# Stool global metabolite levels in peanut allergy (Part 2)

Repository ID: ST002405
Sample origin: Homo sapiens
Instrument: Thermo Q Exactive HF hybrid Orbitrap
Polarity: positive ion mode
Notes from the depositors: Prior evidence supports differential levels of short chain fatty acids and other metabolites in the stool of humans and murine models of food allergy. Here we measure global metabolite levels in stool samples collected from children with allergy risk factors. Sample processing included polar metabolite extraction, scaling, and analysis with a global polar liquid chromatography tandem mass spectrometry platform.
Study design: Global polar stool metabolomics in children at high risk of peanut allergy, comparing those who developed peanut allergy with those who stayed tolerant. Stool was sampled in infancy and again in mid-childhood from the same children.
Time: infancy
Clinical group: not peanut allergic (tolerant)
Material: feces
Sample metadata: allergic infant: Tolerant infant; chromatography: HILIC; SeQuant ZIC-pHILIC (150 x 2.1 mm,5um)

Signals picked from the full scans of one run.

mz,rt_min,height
169.0978,12.33,7.3e4
213.0979,12.35,2.7e5
245.1122,12.35,2.7e5
70.0660,12.35,2.1e5
214.0595,12.35,1.8e5
248.1594,12.35,1.6e5
275.1335,12.35,1.4e5
275.1361,12.35,1.3e5
220.0660,12.35,1.3e5
115.0872,12.35,1.1e5
249.1093,12.35,8.4e4
259.1389,12.35,7.1e4
212.1748,12.37,2.1e5
146.9809,12.37,1.7e5
145.0613,12.37,1.5e5
160.0972,12.37,1.1e5
86.0972,12.37,7.2e4
176.0612,12.39,4.3e5
245.1143,12.39,2.2e5
159.0400,12.39,9.0e4
176.1457,12.42,2.6e5
102.1284,12.44,1.8e5
102.0638,12.44,7.9e4
202.2285,12.44,7.2e4
303.0045,12.44,6.3e4
272.1704,12.46,2.6e5
176.1464,12.46,2.2e5
176.0620,12.46,2.0e5
180.1597,12.46,1.3e5
169.0328,12.46,1.1e5
247.1585,12.46,9.7e4
201.1596,12.46,9.2e4
105.0430,12.46,8.8e4
160.0974,12.46,7.2e4
247.1302,12.46,6.4e4
118.1102,12.48,1.7e5
244.1668,12.48,1.3e5
236.9992,12.51,1.1e5
147.0769,12.51,1.1e5
190.0113,12.51,6.5e4
208.1523,12.53,1.8e5
529.1720,12.53,1.4e5
236.9972,12.53,1.1e5
192.0330,12.55,2.5e5
276.1177,12.55,1.3e5
218.1245,12.55,8.3e4
244.1305,12.55,7.2e4
244.1280,12.55,6.8e4
529.1776,12.57,1.5e5
233.1121,12.57,7.6e4
171.1132,12.59,3.7e5
165.0885,12.59,3.0e5
276.1205,12.59,1.6e5
244.1645,12.59,1.1e5
232.1646,12.59,9.1e4
233.1145,12.59,8.3e4
114.0668,12.59,6.6e4
184.9795,12.59,6.4e4
258.1437,12.61,1.5e5
232.1668,12.61,9.0e4
263.1589,12.61,6.5e4
127.0688,12.65,6.8e4
221.1656,12.67,2.1e5
98.0607,12.67,1.7e5
258.1462,12.67,1.5e5
147.0771,12.67,7.3e4
175.0719,12.69,1.5e5
97.9920,12.69,1.4e5
212.1764,12.69,1.4e5
532.1543,12.69,9.1e4
205.0830,12.69,6.5e4
303.1760,12.71,1.5e5
532.1490,12.71,9.3e4
120.0663,12.71,8.1e4
194.0542,12.74,1.4e5
86.0972,12.74,1.2e5
202.2283,12.74,7.3e4
173.0694,12.76,1.5e5
303.1791,12.76,1.2e5
286.1524,12.76,9.3e4
272.1363,12.78,2.4e5
92.0714,12.78,2.3e5
286.1497,12.78,9.5e4
272.1345,12.80,2.5e5
172.0306,12.80,1.2e5
158.1547,12.80,1.1e5
169.0978,12.80,8.3e4
202.2286,12.80,6.8e4
275.1727,12.82,9.7e4
88.0764,12.87,1.9e5
97.9921,12.87,1.7e5
275.1700,12.87,8.6e4
249.0441,12.89,8.5e4
249.0466,12.96,1.0e5
203.0533,12.96,8.3e4
198.1607,12.98,2.3e5
106.0869,12.98,2.2e5
289.1620,13.05,1.6e5
146.1543,13.07,4.9e5
156.0773,13.10,3.8e5
